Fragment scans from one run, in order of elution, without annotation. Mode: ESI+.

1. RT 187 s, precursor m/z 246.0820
[81.068, 116] [81.078, 57] [85.038, 59] [99.041, 80] [121.031, 57] [127.059, 73] [129.073, 94] [145.055, 104] [148.038, 80] [149.023, 999] [159.074, 67] [160.088, 114] [160.113, 116] [162.055, 61] [164.070, 247] [164.092, 92] [165.022, 65] [166.047, 196] [167.098, 116] [186.192, 77] [231.100, 65] [231.169, 82]

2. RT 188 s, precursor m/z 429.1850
[92.057, 296] [97.030, 265] [108.057, 968] [113.110, 255] [130.052, 245] [136.938, 265] [154.049, 245] [184.132, 336] [193.006, 296] [196.013, 255] [223.007, 275] [234.994, 367] [249.157, 275] [282.123, 999] [313.120, 255] [320.113, 347] [371.093, 540] [383.068, 377] [386.694, 591] [399.135, 265] [411.347, 296] [412.231, 367]

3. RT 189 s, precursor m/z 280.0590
[72.044, 172] [72.049, 100] [83.087, 183] [100.037, 999] [100.045, 853] [112.081, 109] [131.080, 104] [149.066, 164] [157.115, 100] [158.110, 95] [165.072, 88] [171.037, 95] [174.059, 109] [180.994, 102] [182.117, 167] [201.050, 385] [201.148, 106] [202.051, 757] [202.062, 109] [207.082, 86] [236.088, 93] [262.146, 901]

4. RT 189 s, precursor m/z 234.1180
[55.054, 59] [106.060, 133] [107.094, 50] [108.091, 136] [112.122, 62] [121.071, 52] [132.863, 44] [134.060, 87] [136.974, 150] [146.101, 47] [147.054, 59] [152.072, 999] [153.075, 155] [159.101, 60] [159.107, 54] [160.111, 118] [172.109, 59] [188.029, 64] [188.143, 123] [191.103, 55] [216.141, 61] [219.077, 64]

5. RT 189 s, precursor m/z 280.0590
[72.048, 93] [82.030, 59] [83.085, 104] [85.045, 49] [100.040, 999] [101.043, 108] [120.089, 40] [137.076, 40] [181.093, 79] [182.120, 151] [185.008, 59] [199.075, 49] [201.045, 65] [202.050, 453] [202.063, 76] [262.145, 248] [263.150, 102]

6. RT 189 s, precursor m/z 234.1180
[77.044, 111] [91.055, 100] [112.083, 102] [133.899, 124] [134.063, 404] [136.057, 138] [136.968, 169] [137.047, 182] [148.081, 119] [150.971, 102] [152.071, 999] [152.081, 236] [153.026, 146] [153.067, 142] [159.102, 134] [159.107, 266] [160.112, 108] [162.092, 97] [162.131, 130] [164.071, 141] [175.130, 119] [188.142, 182]

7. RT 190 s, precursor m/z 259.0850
[81.033, 120] [83.083, 126] [84.083, 174] [100.116, 111] [107.083, 93] [113.062, 197] [128.073, 446] [146.074, 132] [157.092, 194] [168.134, 114] [171.093, 121] [178.038, 111] [178.091, 171] [183.106, 99] [196.137, 144] [198.127, 117] [210.149, 132] [214.090, 102] [229.100, 102] [242.176, 999] [244.116, 180] [245.096, 129]

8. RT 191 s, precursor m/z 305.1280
[81.072, 217] [119.053, 156] [119.919, 141] [120.019, 126] [132.108, 191] [156.051, 179] [156.089, 202] [160.076, 126] [162.097, 114] [164.078, 224] [172.092, 126] [173.043, 175] [173.074, 145] [178.091, 228] [178.118, 190] [183.072, 114] [206.078, 145] [206.114, 156] [206.131, 137] [224.094, 999] [259.087, 137] [300.016, 137]

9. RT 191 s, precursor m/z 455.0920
[149.023, 108] [185.047, 47] [215.134, 60] [215.147, 100] [216.148, 77] [267.082, 183] [269.069, 94] [311.074, 134] [329.086, 999] [329.098, 355] [330.080, 52] [353.087, 157] [393.117, 429] [394.107, 53] [394.127, 55] [395.100, 561] [396.089, 64] [437.100, 63] [437.261, 52]

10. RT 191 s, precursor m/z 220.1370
[79.053, 40] [80.050, 45] [121.074, 42] [121.086, 110] [122.059, 96] [122.098, 41] [123.069, 695] [128.062, 44] [134.065, 50] [138.093, 999] [139.096, 140] [161.070, 45] [179.036, 177] [190.892, 40] [202.126, 62] [205.085, 65]

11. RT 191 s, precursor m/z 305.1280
[98.026, 292] [100.119, 331] [105.072, 371] [122.024, 276] [122.084, 292] [125.078, 323] [146.069, 466] [157.086, 426] [160.077, 820] [162.091, 307] [196.104, 481] [206.091, 292] [217.075, 505] [220.019, 481] [223.078, 307] [223.108, 355] [224.092, 999] [224.102, 400] [242.134, 315] [244.172, 315] [262.128, 315] [270.153, 418]

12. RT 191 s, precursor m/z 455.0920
[70.066, 57] [149.025, 160] [185.034, 59] [185.046, 99] [215.140, 105] [267.086, 72] [269.066, 42] [311.073, 118] [329.088, 999] [330.095, 48] [353.086, 67] [393.117, 333] [393.149, 58] [394.121, 122] [395.102, 539] [396.095, 42]

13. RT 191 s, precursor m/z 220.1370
[100.002, 54] [120.081, 92] [122.059, 41] [123.070, 630] [138.092, 999] [139.088, 47] [179.040, 47]

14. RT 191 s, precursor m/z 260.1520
[81.035, 117] [83.048, 101] [84.043, 109] [86.056, 69] [86.061, 212] [99.104, 143] [111.102, 111] [113.061, 512] [113.071, 191] [128.070, 177] [134.063, 70] [158.101, 89] [160.096, 177] [173.093, 85] [174.024, 77] [175.045, 83] [178.094, 103] [210.141, 111] [242.177, 999] [243.177, 165] [243.188, 185] [244.073, 103]

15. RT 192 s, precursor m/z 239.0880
[77.041, 280] [85.000, 296] [93.059, 333] [94.062, 349] [104.051, 217] [106.066, 523] [113.075, 227] [114.094, 264] [116.051, 238] [117.060, 361] [118.070, 248] [120.051, 206] [135.092, 475] [136.068, 349] [136.079, 999] [136.085, 280] [137.076, 354] [163.005, 201] [183.109, 285] [201.017, 222] [221.144, 217] [224.100, 254]

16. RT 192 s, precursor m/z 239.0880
[79.058, 84] [81.070, 140] [93.030, 202] [93.057, 140] [93.063, 118] [94.062, 94] [105.070, 73] [108.079, 124] [108.090, 90] [109.040, 156] [112.072, 82] [118.063, 285] [124.045, 130] [131.065, 70] [136.071, 267] [136.077, 999] [136.084, 343] [137.078, 130] [139.087, 176] [183.104, 144] [194.100, 156] [222.103, 82]

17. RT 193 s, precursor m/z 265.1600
[69.046, 204] [79.051, 41] [79.061, 54] [122.062, 77] [136.941, 46] [139.076, 119] [147.110, 45] [149.023, 74] [151.122, 162] [151.132, 137] [151.924, 52] [165.034, 43] [165.102, 40] [167.119, 999] [168.123, 85] [183.113, 587] [197.101, 50] [197.108, 51]

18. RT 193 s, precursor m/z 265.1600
[69.044, 378] [79.057, 65] [122.096, 41] [139.068, 78] [151.125, 177] [154.077, 60] [162.130, 65] [163.069, 51] [165.033, 60] [166.093, 143] [167.088, 60] [167.117, 999] [168.121, 110] [177.079, 62] [179.080, 42] [179.091, 73] [183.113, 547] [183.126, 167] [197.094, 41] [234.952, 73] [238.092, 50]

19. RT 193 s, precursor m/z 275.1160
[70.067, 315] [102.041, 304] [111.052, 999] [115.062, 413] [116.048, 337] [120.046, 445] [135.079, 293] [141.075, 434] [147.092, 380] [151.091, 369] [168.090, 282] [169.076, 434] [173.111, 391] [175.081, 488] [179.085, 445] [183.083, 456] [193.097, 326] [201.120, 326] [218.943, 293] [226.093, 511] [227.095, 326] [232.177, 792]

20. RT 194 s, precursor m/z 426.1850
[81.040, 119] [84.082, 999] [103.057, 91] [121.067, 260] [125.090, 116] [144.102, 437] [147.047, 80] [202.049, 85] [202.074, 132] [278.153, 71] [288.138, 160] [288.152, 112] [289.143, 119] [295.056, 110] [306.153, 270] [306.166, 110] [316.199, 91] [351.155, 69] [379.995, 85] [383.728, 94] [390.213, 96] [426.185, 110]

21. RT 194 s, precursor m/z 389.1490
[86.067, 389] [86.095, 376] [114.054, 506] [130.107, 661] [138.137, 999] [184.109, 882] [187.070, 363] [207.085, 921] [210.188, 623] [214.105, 415] [215.049, 817] [232.031, 376] [245.156, 363] [251.093, 519] [267.059, 389] [268.137, 584] [280.116, 376] [288.078, 363] [317.131, 545] [361.153, 389] [363.175, 480] [372.172, 363]

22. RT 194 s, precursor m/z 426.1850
[77.037, 161] [84.081, 999] [121.072, 195] [122.065, 115] [143.150, 92] [144.101, 789] [145.100, 118] [152.004, 98] [152.153, 100] [185.135, 121] [187.068, 129] [192.045, 141] [226.153, 141] [237.020, 135] [246.133, 169] [252.121, 121] [278.102, 92] [306.160, 367] [321.095, 106] [353.173, 238] [366.209, 95] [382.224, 103]

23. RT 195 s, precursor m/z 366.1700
[266.184, 999] [267.186, 116]

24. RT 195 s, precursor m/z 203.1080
[77.041, 401] [81.069, 504] [94.071, 516] [105.067, 355] [105.072, 310] [107.089, 413] [119.092, 378] [121.092, 516] [127.116, 321] [133.100, 671] [137.024, 436] [141.072, 516] [146.062, 310] [149.074, 424] [157.082, 424] [161.112, 324] [161.121, 605] [162.132, 999] [174.134, 321] [176.108, 871] [184.112, 390] [187.067, 562]

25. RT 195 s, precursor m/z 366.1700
[266.180, 989] [266.192, 999] [267.188, 102] [320.186, 48]

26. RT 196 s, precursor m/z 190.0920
[91.056, 98] [109.073, 100] [109.083, 80] [116.048, 404] [116.070, 106] [119.075, 131] [120.026, 77] [120.079, 300] [122.021, 72] [131.073, 76] [131.087, 85] [132.080, 119] [146.092, 172] [146.100, 759] [146.106, 194] [147.102, 430] [148.112, 999] [160.108, 70] [162.085, 113] [162.094, 203] [172.121, 190] [173.130, 121]

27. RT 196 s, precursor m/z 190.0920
[83.953, 186] [94.019, 197] [103.018, 224] [108.961, 197] [109.964, 186] [114.035, 208] [115.053, 482] [116.045, 190] [116.051, 272] [117.053, 202] [120.077, 230] [128.044, 323] [131.073, 268] [134.085, 192] [144.047, 525] [146.095, 704] [148.107, 403] [148.116, 999] [150.056, 186] [162.093, 837] [162.191, 208] [172.040, 465]

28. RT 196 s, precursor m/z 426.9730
[87.006, 308] [121.062, 294] [144.100, 321] [149.025, 999] [220.966, 301] [235.150, 355] [241.158, 314] [242.011, 488] [247.128, 970] [251.995, 579] [264.132, 381] [273.083, 328] [278.149, 548] [279.985, 311] [307.166, 314] [308.146, 388] [337.202, 448] [353.163, 428] [384.059, 510] [391.233, 532] [409.185, 595] [410.228, 742]

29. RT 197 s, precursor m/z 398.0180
[83.054, 45] [116.110, 48] [122.103, 53] [132.086, 137] [140.064, 58] [165.096, 47] [184.066, 44] [188.994, 70] [208.019, 45] [221.896, 65] [246.074, 44] [249.135, 72] [252.090, 83] [281.093, 65] [285.171, 51] [286.075, 58] [311.015, 137] [312.795, 53] [338.088, 65] [339.142, 72] [357.020, 999] [358.021, 62]

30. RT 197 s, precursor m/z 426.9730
[84.079, 155] [85.086, 227] [104.031, 333] [110.025, 174] [144.105, 151] [149.022, 344] [196.013, 155] [203.053, 219] [227.062, 163] [235.996, 288] [242.010, 252] [247.132, 999] [323.981, 186] [327.233, 216] [329.230, 360] [341.969, 155] [353.154, 229] [353.166, 203] [391.233, 208] [409.191, 235] [410.184, 159] [414.109, 155]

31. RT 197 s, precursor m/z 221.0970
[107.073, 56] [113.084, 49] [121.041, 999] [121.048, 208] [125.069, 45] [139.050, 509] [139.059, 287] [140.045, 92] [140.081, 44]

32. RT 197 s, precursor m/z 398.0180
[86.102, 86] [92.057, 95] [141.084, 172] [149.026, 86] [167.078, 73] [171.076, 82] [177.099, 71] [204.177, 73] [237.131, 86] [246.093, 64] [249.175, 77] [266.143, 80] [268.022, 122] [285.034, 153] [285.052, 89] [310.049, 86] [313.022, 75] [354.174, 100] [357.019, 999] [357.038, 131] [357.845, 69] [358.016, 224]

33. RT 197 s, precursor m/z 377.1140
[70.070, 77] [107.047, 71] [132.079, 50] [140.068, 61] [153.116, 47] [170.056, 53] [174.079, 47] [215.131, 57] [226.873, 70] [234.112, 75] [246.050, 59] [257.201, 54] [261.130, 119] [263.142, 64] [275.112, 70] [276.050, 57] [276.117, 61] [319.136, 999] [320.143, 109] [349.171, 116] [350.245, 50] [360.190, 53]

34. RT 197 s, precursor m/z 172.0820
[81.077, 227] [83.056, 75] [89.942, 235] [89.987, 70] [91.051, 91] [115.055, 133] [115.065, 80] [116.057, 322] [117.054, 78] [127.054, 72] [128.058, 80] [128.072, 86] [129.061, 84] [129.071, 78] [143.073, 69] [143.080, 85] [154.063, 129] [155.003, 113] [156.083, 430] [157.088, 999] [158.098, 147] [170.100, 356]

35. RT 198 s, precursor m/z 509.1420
[71.053, 684] [109.029, 555] [126.057, 536] [162.060, 518] [167.050, 813] [173.060, 999] [202.121, 703] [231.065, 592] [237.111, 721] [250.152, 518] [256.914, 666] [305.107, 906] [314.124, 573] [383.288, 629] [390.189, 536] [407.700, 555] [419.213, 777] [429.184, 609] [451.016, 758] [452.161, 518] [475.212, 536] [491.273, 758]

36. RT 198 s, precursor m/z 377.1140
[128.082, 94] [149.024, 128] [155.114, 131] [160.121, 220] [193.066, 97] [215.127, 485] [228.038, 183] [239.110, 183] [243.090, 131] [261.134, 325] [262.105, 285] [275.106, 573] [290.055, 208] [295.179, 108] [296.100, 125] [319.129, 903] [319.142, 999] [320.143, 277] [336.211, 162] [359.189, 148] [360.192, 345] [364.161, 125]

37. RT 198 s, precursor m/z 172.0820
[71.930, 71] [84.079, 52] [91.057, 139] [103.051, 107] [113.022, 64] [115.058, 138] [115.064, 105] [116.060, 93] [127.057, 56] [128.052, 89] [129.070, 196] [130.070, 73] [130.078, 67] [131.087, 93] [142.079, 95] [155.082, 50] [156.085, 480] [157.088, 999] [157.097, 465] [158.091, 150] [170.091, 132] [170.102, 65]

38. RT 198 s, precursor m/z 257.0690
[55.057, 46] [77.037, 101] [79.054, 53] [107.048, 289] [107.056, 303] [114.089, 57] [126.054, 41] [130.070, 59] [130.999, 92] [131.065, 69] [131.965, 92] [135.045, 999] [140.051, 48] [141.020, 42] [147.083, 58] [165.022, 64] [194.112, 49] [212.116, 62] [216.144, 48] [240.140, 123] [240.165, 50]

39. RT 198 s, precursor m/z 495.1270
[108.053, 270] [197.128, 623] [219.270, 246] [250.098, 295] [277.120, 262] [303.041, 262] [308.034, 270] [354.017, 369] [375.193, 551] [375.209, 999] [384.990, 369] [393.261, 467] [395.248, 328] [395.272, 426] [406.118, 402] [420.232, 459] [434.126, 385] [435.126, 377] [436.261, 361] [452.207, 402] [478.254, 369] [488.008, 320]

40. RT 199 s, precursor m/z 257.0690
[77.041, 196] [79.053, 112] [81.070, 49] [107.049, 808] [107.057, 207] [112.075, 44] [123.104, 53] [124.087, 41] [135.044, 999] [139.051, 43] [141.062, 44] [142.061, 41] [146.065, 60] [147.076, 48] [156.081, 49] [159.094, 40] [168.084, 88] [176.085, 46] [240.146, 52]

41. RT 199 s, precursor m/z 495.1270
[124.038, 276] [161.067, 276] [215.098, 246] [222.158, 239] [225.132, 283] [245.082, 239] [252.060, 254] [257.068, 306] [292.015, 224] [294.137, 306] [317.127, 239] [329.123, 216] [339.047, 328] [353.999, 209] [371.018, 328] [375.195, 999] [385.996, 306] [391.162, 358] [393.216, 209] [416.156, 246] [463.160, 723] [465.255, 563]

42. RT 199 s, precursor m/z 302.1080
[103.054, 142] [107.045, 218] [107.050, 445] [107.059, 484] [119.050, 379] [147.045, 999] [148.962, 142] [148.970, 215] [149.023, 114] [166.077, 118] [167.034, 114] [176.966, 764] [178.088, 963] [207.082, 149] [218.160, 142] [219.953, 151] [220.954, 466] [220.964, 124] [225.092, 279] [253.083, 108] [266.183, 136] [284.124, 131]

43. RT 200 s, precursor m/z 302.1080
[91.051, 68] [107.048, 359] [112.113, 89] [119.049, 184] [119.057, 99] [120.052, 70] [135.082, 89] [147.043, 513] [148.971, 82] [149.023, 151] [169.104, 85] [176.959, 293] [176.967, 541] [178.087, 999] [220.951, 539] [220.967, 91] [225.090, 81] [231.090, 96] [239.078, 74] [245.866, 82] [253.082, 75] [284.193, 65]

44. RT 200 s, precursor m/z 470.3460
[199.194, 252] [209.167, 290] [213.083, 269] [227.173, 512] [244.199, 296] [293.105, 252] [322.247, 357] [337.226, 231] [340.259, 684] [343.313, 239] [358.290, 407] [383.094, 260] [387.974, 325] [387.988, 292] [401.660, 223] [435.341, 453] [452.195, 344] [452.371, 382] [453.201, 302] [453.345, 999] [453.363, 251] [454.343, 265]

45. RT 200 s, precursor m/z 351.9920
[105.038, 259] [120.077, 110] [134.059, 189] [152.131, 146] [153.099, 146] [154.104, 91] [157.108, 91] [161.057, 183] [167.055, 113] [168.063, 116] [180.104, 999] [181.098, 155] [191.133, 125] [204.986, 128] [206.092, 189] [207.121, 128] [226.065, 116] [236.050, 140] [271.087, 230] [292.150, 128] [293.186, 293] [310.120, 134]

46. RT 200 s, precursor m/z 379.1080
[127.089, 41] [149.028, 44] [189.056, 49] [203.068, 48] [263.141, 77] [265.163, 64] [266.108, 41] [266.185, 999] [277.090, 44] [281.145, 47] [298.136, 47] [379.106, 44]

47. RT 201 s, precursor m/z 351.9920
[96.088, 240] [98.098, 349] [123.011, 191] [128.106, 273] [135.860, 191] [139.133, 202] [143.036, 164] [148.041, 218] [153.101, 264] [180.102, 999] [182.065, 202] [182.100, 175] [194.116, 164] [207.062, 311] [238.092, 240] [244.140, 207] [269.085, 306] [271.131, 189] [293.146, 180] [293.179, 317] [335.163, 431] [335.209, 358]

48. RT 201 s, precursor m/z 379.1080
[98.101, 48] [109.034, 43] [145.024, 57] [161.098, 64] [183.087, 99] [265.148, 58] [265.161, 127] [266.189, 999] [277.091, 46] [307.116, 81] [339.055, 40] [345.055, 64] [362.213, 72]

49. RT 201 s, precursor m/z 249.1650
[69.046, 999] [70.048, 268] [79.051, 71] [81.069, 103] [83.083, 119] [91.057, 61] [102.941, 61] [147.068, 61] [151.123, 875] [152.123, 61] [163.011, 69] [166.082, 61] [167.093, 142] [167.120, 441] [167.127, 155] [168.102, 89] [173.103, 71] [181.006, 63] [193.073, 74] [203.122, 69] [231.154, 89] [232.168, 66]

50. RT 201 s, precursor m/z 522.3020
[70.079, 928] [86.097, 785] [101.064, 500] [200.093, 856] [266.179, 642] [275.084, 500] [289.040, 523] [298.212, 500] [344.681, 523] [380.067, 666] [381.062, 500] [388.057, 500] [392.195, 571] [400.116, 571] [430.251, 714] [434.186, 619] [450.850, 571] [456.120, 500] [478.136, 619] [481.085, 809] [492.230, 880] [505.316, 999]

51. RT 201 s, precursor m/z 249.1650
[55.055, 66] [69.044, 563] [79.055, 76] [80.059, 47] [81.073, 75] [105.075, 76] [134.090, 42] [135.044, 42] [147.066, 43] [151.123, 999] [152.129, 45] [159.105, 44] [167.095, 60] [167.117, 205] [170.090, 50] [186.127, 85] [203.075, 42] [204.080, 41]

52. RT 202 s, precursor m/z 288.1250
[91.059, 256] [109.987, 315] [111.063, 161] [111.081, 202] [112.991, 161] [119.052, 256] [120.081, 161] [133.000, 155] [147.043, 155] [165.080, 214] [169.102, 868] [179.089, 219] [182.071, 416] [197.092, 838] [197.100, 833] [198.102, 398] [206.086, 256] [207.077, 309] [225.093, 999] [242.050, 285] [270.201, 422] [273.062, 256]

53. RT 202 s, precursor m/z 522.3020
[131.122, 160] [155.094, 140] [191.076, 121] [209.022, 194] [233.062, 121] [240.088, 116] [246.146, 160] [253.079, 126] [263.122, 116] [267.193, 145] [297.104, 150] [314.958, 140] [357.993, 213] [364.169, 136] [382.150, 150] [441.972, 136] [482.145, 140] [487.059, 126] [491.681, 349] [504.558, 155] [505.005, 232] [522.296, 999]

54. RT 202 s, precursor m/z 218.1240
[120.082, 248] [120.088, 99] [121.089, 999] [200.149, 51]

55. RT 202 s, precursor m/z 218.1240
[120.081, 260] [120.091, 48] [121.090, 999] [122.091, 48] [144.080, 47] [200.146, 79]

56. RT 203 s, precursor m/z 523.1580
[116.069, 599] [156.076, 674] [165.063, 674] [181.024, 649] [202.128, 599] [203.083, 599] [228.162, 999] [231.058, 724] [292.155, 699] [298.097, 824] [324.297, 898] [333.148, 824] [351.211, 824] [387.174, 824] [392.711, 649] [394.209, 999] [408.484, 699] [419.943, 599] [422.934, 599] [429.082, 649] [434.201, 824] [505.272, 624]

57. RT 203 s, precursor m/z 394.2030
[105.080, 74] [127.128, 122] [135.039, 76] [175.088, 89] [184.148, 92] [218.032, 102] [222.035, 145] [226.033, 145] [233.049, 109] [238.018, 107] [261.124, 92] [266.184, 999] [266.199, 426] [267.191, 94] [269.160, 76] [278.149, 143] [280.151, 107] [281.084, 92] [348.187, 92] [349.152, 112] [376.242, 178] [378.238, 92]

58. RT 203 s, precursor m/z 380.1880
[156.027, 45] [264.048, 55] [266.185, 999] [267.188, 124] [280.160, 42]

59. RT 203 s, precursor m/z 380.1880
[266.186, 999] [267.186, 90]

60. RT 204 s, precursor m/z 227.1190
[77.044, 51] [79.056, 64] [81.075, 60] [86.060, 201] [91.055, 51] [97.040, 999] [100.076, 52] [105.073, 50] [111.057, 63] [113.971, 51] [128.081, 46] [167.127, 59] [168.141, 122] [181.073, 90]

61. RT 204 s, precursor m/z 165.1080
[79.059, 89] [83.062, 999] [84.067, 47] [91.045, 40] [91.052, 47] [92.054, 44] [93.069, 62] [105.066, 53] [106.068, 47] [109.053, 44] [118.072, 42] [120.081, 47] [121.080, 82] [121.097, 78] [122.096, 56] [124.087, 42] [132.081, 44] [135.101, 51] [139.044, 80] [139.064, 44] [142.059, 53] [148.072, 53]

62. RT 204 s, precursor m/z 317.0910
[100.075, 304] [119.047, 419] [119.086, 504] [138.058, 304] [140.994, 314] [161.051, 771] [166.125, 371] [172.081, 428] [195.161, 999] [199.085, 323] [202.095, 733] [208.126, 314] [211.084, 438] [214.150, 409] [225.102, 399] [231.086, 894] [236.080, 390] [236.095, 599] [259.109, 945] [259.123, 581] [265.140, 314] [299.135, 428]

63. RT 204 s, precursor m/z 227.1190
[79.053, 60] [82.064, 50] [86.062, 119] [97.040, 999] [98.044, 52] [109.082, 44] [124.116, 71] [163.104, 41] [167.116, 112] [168.137, 41] [168.145, 48]

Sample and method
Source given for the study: cover crops
Preparation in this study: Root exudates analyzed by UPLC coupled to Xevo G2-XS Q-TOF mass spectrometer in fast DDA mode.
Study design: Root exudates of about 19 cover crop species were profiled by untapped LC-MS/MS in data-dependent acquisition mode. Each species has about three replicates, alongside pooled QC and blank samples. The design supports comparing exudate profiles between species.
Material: root exudate
Dataset: CoverCrop RootExudates LCMS/MS DDA
